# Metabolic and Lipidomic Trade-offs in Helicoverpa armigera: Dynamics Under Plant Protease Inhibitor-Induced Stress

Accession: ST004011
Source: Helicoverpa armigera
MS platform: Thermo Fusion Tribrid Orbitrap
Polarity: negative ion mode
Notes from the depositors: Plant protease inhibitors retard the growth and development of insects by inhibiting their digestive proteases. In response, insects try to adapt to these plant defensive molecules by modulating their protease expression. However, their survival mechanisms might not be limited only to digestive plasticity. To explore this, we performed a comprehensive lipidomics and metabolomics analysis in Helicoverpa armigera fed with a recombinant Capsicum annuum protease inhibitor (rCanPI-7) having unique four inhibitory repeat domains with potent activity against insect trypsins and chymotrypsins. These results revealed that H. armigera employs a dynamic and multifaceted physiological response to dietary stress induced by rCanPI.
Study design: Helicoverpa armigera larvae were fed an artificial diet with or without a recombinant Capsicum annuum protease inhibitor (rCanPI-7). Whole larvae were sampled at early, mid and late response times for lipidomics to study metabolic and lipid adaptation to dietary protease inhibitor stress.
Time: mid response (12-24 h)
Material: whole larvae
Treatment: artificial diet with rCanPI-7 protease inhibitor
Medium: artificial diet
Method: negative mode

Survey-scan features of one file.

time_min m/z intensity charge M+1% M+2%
3.82 677.2434 1.3e4 - - -
3.82 831.4003 1.1e4 - - -
3.82 734.4131 9.8e3 1 68 -
3.82 808.5664 9.3e3 - - -
3.85 599.3210 4.7e4 1 37 -
3.85 818.2325 4.0e4 1 31 -
3.85 707.3941 3.9e4 1 47 34
3.85 604.2408 2.8e4 - - -
3.85 442.1669 2.7e4 - - -
3.85 766.2188 1.1e4 - - -
3.85 968.2554 1.1e4 1 69 -
3.85 381.3014 9.8e3 - - -
3.88 886.2196 2.4e4 1 33 -
3.88 581.3157 2.3e4 - - -
3.88 622.3332 2.1e4 - - -
3.88 812.2158 2.0e4 - - -
3.88 653.4281 1.7e4 1 39 -
3.88 828.2683 1.3e4 - - -
3.91 329.0471 2.9e4 - - -
3.91 397.1690 1.8e4 1 40 -
3.91 954.2071 1.7e4 1 30 -
3.91 690.3221 1.5e4 - - -
3.91 880.2034 1.2e4 1 47 -
3.91 1042.2592 1.2e4 - - -
3.94 350.2702 4.5e4 1 22 -
3.94 401.0868 2.2e4 - - -
3.94 1022.1948 1.2e4 - - -
3.94 479.2480 1.1e4 - - -
4.00 337.1999 2.2e4 - - -
4.00 257.2124 1.9e4 - - -
4.00 524.3001 1.5e4 - - -
4.03 631.3315 2.4e4 1 31 -
4.03 268.7793 1.4e4 - - -
4.03 580.3385 9.8e3 - - -
4.06 553.3155 2.5e4 - - -
4.06 397.3074 2.4e4 1 26 -
4.06 707.4383 1.6e4 1 43 -
4.06 473.3276 1.5e4 1 40 -
4.06 429.2859 1.2e4 - - -
4.06 457.2811 1.1e4 - - -
